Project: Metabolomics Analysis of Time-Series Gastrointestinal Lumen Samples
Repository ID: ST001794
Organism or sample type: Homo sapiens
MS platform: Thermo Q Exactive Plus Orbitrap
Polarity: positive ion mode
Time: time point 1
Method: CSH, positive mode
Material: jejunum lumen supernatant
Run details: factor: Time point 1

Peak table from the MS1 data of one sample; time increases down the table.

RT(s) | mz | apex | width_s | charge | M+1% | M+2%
746 | 588.8214 | 1.7e5 | 3 | - | - | -
746 | 443.4221 | 1.7e5 | 3 | - | - | -
746 | 123.0992 | 1.7e5 | 44 | - | - | -
746 | 287.1799 | 1.6e5 | 7 | - | - | -
746 | 676.8664 | 1.5e5 | 5 | - | - | -
746 | 472.4378 | 1.4e5 | 4 | - | - | -
746 | 764.5769 | 1.2e5 | 3 | - | - | -
746 | 520.4384 | 1.1e5 | 5 | - | - | -
746 | 362.0188 | 7.5e4 | 6 | - | - | -
747 | 172.2066 | 4.9e5 | 49 | - | - | -
747 | 534.4537 | 4.4e5 | 18 | - | - | -
747 | 410.8575 | 3.7e5 | 43 | 2 | 31 | -
747 | 344.8671 | 1.9e5 | 4 | - | - | -
747 | 122.0968 | 1.6e5 | 2 | - | - | -
747 | 243.9425 | 1.5e5 | 6 | - | - | -
747 | 199.1814 | 1.3e5 | 9 | - | - | -
747 | 468.8166 | 1.2e5 | 5 | - | - | -
747 | 342.3126 | 1.2e5 | 15 | - | - | -
747 | 448.3519 | 1.8e5 | 20 | - | - | -
747 | 352.2472 | 1.4e5 | 3 | - | - | -
747 | 208.8921 | 1.2e5 | 6 | - | - | -
747 | 161.0074 | 1.8e5 | 3 | - | - | -
747 | 750.5613 | 1.4e5 | 4 | - | - | -
747 | 154.1595 | 1.2e5 | 3 | - | - | -
748 | 252.2331 | 1.2e5 | 14 | - | - | -
748 | 230.1020 | 1.2e5 | 4 | - | - | -
748 | 356.3285 | 9.9e4 | 4 | - | - | -
749 | 213.2288 | 2.3e5 | 3 | - | - | -
749 | 214.9578 | 2.3e5 | 6 | - | - | -
749 | 413.3750 | 1.3e5 | 7 | - | - | -
749 | 157.9912 | 7.2e4 | 29 | - | - | -
749 | 158.0354 | 1.4e5 | 2 | - | - | -
749 | 256.0472 | 1.4e5 | 6 | - | - | -
749 | 196.1812 | 1.4e5 | 5 | - | - | -
749 | 274.8822 | 1.2e5 | 15 | - | - | -
750 | 546.8330 | 2.6e5 | 26 | - | - | -
750 | 233.1231 | 1.3e5 | 5 | - | - | -
750 | 166.1596 | 1.2e5 | 3 | - | - | -
751 | 214.0713 | 4.5e5 | 23 | - | - | -
751 | 199.1823 | 1.0e5 | 6 | - | - | -
751 | 130.1319 | 1.1e5 | 7 | - | - | -
751 | 217.0986 | 9.3e4 | 4 | - | - | -
752 | 284.9112 | 2.2e5 | 23 | - | - | -
752 | 257.1692 | 1.7e5 | 7 | - | - | -
752 | 600.8478 | 1.2e5 | 10 | - | - | -
752 | 297.2913 | 3.2e5 | 49 | - | - | -
752 | 155.1548 | 1.9e5 | 14 | - | - | -
752 | 548.8299 | 1.5e5 | 7 | - | - | -
752 | 208.8920 | 7.2e4 | 9 | - | - | -
752 | 598.8501 | 3.5e5 | 18 | - | - | -
752 | 214.9531 | 9.5e4 | 4 | - | - | -
753 | 214.1232 | 1.2e5 | 5 | - | - | -
753 | 132.1662 | 9.8e4 | 14 | - | - | -
753 | 225.1968 | 2.9e5 | 46 | - | - | -
753 | 458.4219 | 2.0e5 | 10 | - | - | -
753 | 515.4260 | 1.7e5 | 5 | - | - | -
753 | 214.0594 | 1.5e5 | 5 | - | - | -
753 | 284.2960 | 1.4e5 | 4 | - | - | -
753 | 279.2332 | 1.3e5 | 3 | - | - | -
754 | 490.8714 | 1.9e5 | 12 | - | - | -
754 | 214.0644 | 1.7e5 | 12 | - | - | -
754 | 196.1598 | 1.5e5 | 22 | - | - | -
754 | 158.0198 | 1.5e5 | 14 | - | - | -
754 | 142.0043 | 4.5e5 | 4 | - | - | -
754 | 391.2561 | 1.7e5 | 10 | - | - | -
755 | 318.2415 | 2.6e5 | 13 | - | - | -
755 | 481.4000 | 1.9e5 | 5 | - | - | -
755 | 425.4480 | 1.5e5 | 6 | - | - | -
755 | 604.7917 | 1.1e5 | 4 | - | - | -
755 | 614.8208 | 1.9e5 | 3 | - | - | -
755 | 181.1705 | 1.9e5 | 19 | - | - | -
755 | 304.2621 | 1.8e5 | 9 | - | - | -
755 | 223.2174 | 1.3e5 | 8 | - | - | -
756 | 198.1775 | 3.2e5 | 20 | - | - | -
756 | 369.3519 | 3.0e5 | 3 | - | - | -
756 | 218.0852 | 2.6e5 | 11 | - | - | -
756 | 415.2739 | 2.3e5 | 17 | - | - | -
756 | 167.0347 | 2.2e5 | 15 | - | - | -
756 | 342.1928 | 1.7e5 | 5 | - | - | -
756 | 292.2273 | 1.6e5 | 2 | - | - | -
756 | 334.2365 | 1.6e5 | 7 | - | - | -
756 | 478.4309 | 1.6e5 | 7 | - | - | -
756 | 199.1821 | 1.1e5 | 7 | - | - | -
756 | 304.0602 | 1.1e5 | 17 | - | - | -
756 | 740.7665 | 1.1e5 | 5 | - | - | -
756 | 336.2520 | 3.1e5 | 16 | - | - | -
756 | 158.1909 | 2.7e5 | 47 | - | - | -
756 | 186.2224 | 2.6e5 | 39 | - | - | -
756 | 237.0765 | 2.2e5 | 24 | - | - | -
756 | 130.1321 | 1.3e5 | 8 | - | - | -
756 | 191.0710 | 1.3e5 | 2 | - | - | -
757 | 151.0971 | 1.5e5 | 4 | - | - | -
757 | 666.8369 | 1.4e5 | 5 | - | - | -
757 | 357.3489 | 1.1e5 | 5 | - | - | -
757 | 252.0467 | 1.0e5 | 14 | - | - | -
757 | 144.1752 | 3.6e5 | 51 | - | - | -
757 | 480.8426 | 1.8e5 | 5 | - | - | -
757 | 370.3557 | 1.3e5 | 2 | - | - | -
757 | 131.1566 | 1.1e5 | 8 | - | - | -
757 | 535.4572 | 2.0e5 | 5 | - | - | -
757 | 220.0517 | 1.9e5 | 6 | - | - | -
757 | 240.2289 | 1.1e5 | 17 | - | - | -
757 | 616.8178 | 7.2e4 | 15 | - | - | -
758 | 422.8834 | 2.8e5 | 16 | - | - | -
758 | 548.4692 | 2.7e5 | 17 | 1 | 24 | -
758 | 284.9943 | 1.4e5 | 3 | - | - | -
758 | 750.7959 | 1.4e5 | 5 | - | - | -
758 | 238.0684 | 1.4e5 | 9 | - | - | -
758 | 160.0317 | 1.3e5 | 3 | - | - | -
758 | 130.1877 | 1.1e5 | 11 | - | - | -
758 | 381.2992 | 1.0e5 | 15 | - | - | -
758 | 684.8054 | 1.3e5 | 9 | - | - | -
758 | 447.9054 | 1.3e5 | 5 | - | - | -
758 | 752.7949 | 1.2e5 | 3 | - | - | -
759 | 530.8626 | 2.0e5 | 5 | - | - | -
759 | 682.8084 | 1.8e5 | 15 | - | - | -
759 | 734.8250 | 1.2e5 | 5 | - | - | -
759 | 217.0983 | 8.0e4 | 3 | - | - | -
759 | 243.9426 | 1.5e5 | 5 | - | - | -
759 | 379.9176 | 1.4e5 | 6 | - | - | -
759 | 329.1056 | 1.2e5 | 5 | - | - | -
760 | 241.2229 | 3.3e5 | 13 | - | - | -
760 | 167.1549 | 2.5e5 | 22 | - | - | -
760 | 558.8589 | 1.5e5 | 3 | - | - | -
761 | 449.3389 | 4.3e5 | 16 | 1 | 31 | -
761 | 556.8619 | 4.2e5 | 11 | - | - | -
761 | 624.8496 | 3.3e5 | 4 | - | - | -
761 | 760.8246 | 3.1e5 | 6 | - | - | -
761 | 159.0270 | 1.4e5 | 9 | - | - | -
761 | 140.1268 | 1.1e5 | 3 | - | - | -
761 | 345.8988 | 9.5e4 | 14 | - | - | -
761 | 626.8472 | 9.4e4 | 8 | - | - | -
761 | 676.8660 | 4.6e5 | 3 | - | - | -
761 | 744.8542 | 3.9e5 | 4 | - | - | -
761 | 828.8124 | 2.7e5 | 2 | - | - | -
761 | 896.8004 | 1.9e5 | 2 | - | - | -
761 | 183.1944 | 1.2e5 | 3 | - | - | -
761 | 762.8227 | 1.1e5 | 3 | - | - | -
761 | 922.8104 | 1.0e5 | 2 | - | - | -
762 | 173.0791 | 4.1e5 | 10 | - | - | -
762 | 825.8411 | 2.8e5 | 2 | - | - | -
762 | 799.8346 | 2.3e5 | 2 | - | - | -
762 | 194.1293 | 2.2e5 | 2 | - | - | -
762 | 880.8282 | 2.1e5 | 2 | - | - | -
762 | 723.8602 | 2.1e5 | 2 | - | - | -
762 | 757.8541 | 2.1e5 | 2 | - | - | -
762 | 948.8161 | 1.9e5 | 4 | - | - | -
762 | 731.8462 | 1.4e5 | 2 | - | - | -
762 | 990.7967 | 1.3e5 | 1 | - | - | -
762 | 218.1522 | 2.2e5 | 5 | - | - | -
762 | 220.1682 | 1.4e5 | 7 | - | - | -
762 | 132.1388 | 1.3e5 | 8 | - | - | -
762 | 378.9016 | 1.1e5 | 4 | - | - | -
762 | 446.8892 | 9.3e4 | 2 | - | - | -
763 | 187.0582 | 4.8e5 | 3 | - | - | -
763 | 258.0986 | 4.1e5 | 3 | - | - | -
763 | 760.9065 | 2.9e5 | 1 | - | - | -
763 | 692.9205 | 2.8e5 | 1 | - | - | -
763 | 420.9697 | 4.7e5 | 2 | - | - | -
763 | 556.9452 | 4.3e5 | 2 | - | - | -
763 | 624.9327 | 3.3e5 | 2 | - | - | -
763 | 468.8925 | 2.9e5 | 3 | - | - | -
763 | 740.8435 | 2.5e5 | 2 | - | - | -
763 | 604.8676 | 1.9e5 | 2 | - | - | -
763 | 160.1815 | 1.7e5 | 2 | - | - | -
763 | 214.1197 | 1.3e5 | 3 | - | - | -
763 | 264.9294 | 4.2e5 | 2 | - | - | -
763 | 400.9046 | 3.3e5 | 3 | - | - | -
763 | 672.8551 | 2.4e5 | 3 | - | - | -
763 | 332.9172 | 2.3e5 | 2 | - | - | -
763 | 234.1158 | 9.0e4 | 4 | - | - | -
763 | 217.0987 | 7.4e4 | 11 | - | - | -
764 | 172.2066 | 4.4e5 | 2 | - | - | -
764 | 808.8309 | 2.4e5 | 3 | - | - | -
764 | 156.0427 | 9.7e4 | 9 | - | - | -
764 | 187.1269 | 1.0e5 | 7 | - | - | -
764 | 157.9910 | 9.1e4 | 11 | - | - | -
764 | 807.8283 | 8.0e4 | 1 | - | - | -
765 | 744.8552 | 3.9e5 | 3 | - | - | -
765 | 258.1507 | 2.0e5 | 9 | - | - | -
765 | 786.8422 | 2.0e5 | 4 | - | - | -
765 | 854.8307 | 1.9e5 | 4 | - | - | -
765 | 718.8542 | 1.5e5 | 2 | - | - | -
765 | 760.8275 | 1.4e5 | 2 | - | - | -
765 | 431.9187 | 1.3e5 | 3 | - | - | -
765 | 812.8420 | 1.3e5 | 2 | - | - | -
765 | 158.0353 | 1.2e5 | 6 | - | - | -
765 | 738.8368 | 1.2e5 | 2 | 1 | 36 | -
765 | 196.1618 | 1.1e5 | 4 | - | - | -
765 | 802.8159 | 8.2e4 | 2 | - | - | -
765 | 186.2224 | 1.9e5 | 4 | - | - | -
765 | 488.8744 | 1.8e5 | 7 | - | - | -
765 | 692.8380 | 1.7e5 | 3 | - | - | -
765 | 598.8502 | 1.6e5 | 5 | - | - | -
765 | 670.8498 | 1.1e5 | 7 | 1 | 40 | -
765 | 530.8627 | 1.0e5 | 4 | - | - | -
765 | 490.8717 | 9.1e4 | 2 | - | - | -
765 | 896.8150 | 9.0e4 | 2 | - | - | -
765 | 870.8021 | 8.1e4 | 4 | - | - | -
765 | 938.7889 | 7.9e4 | 3 | - | - | -
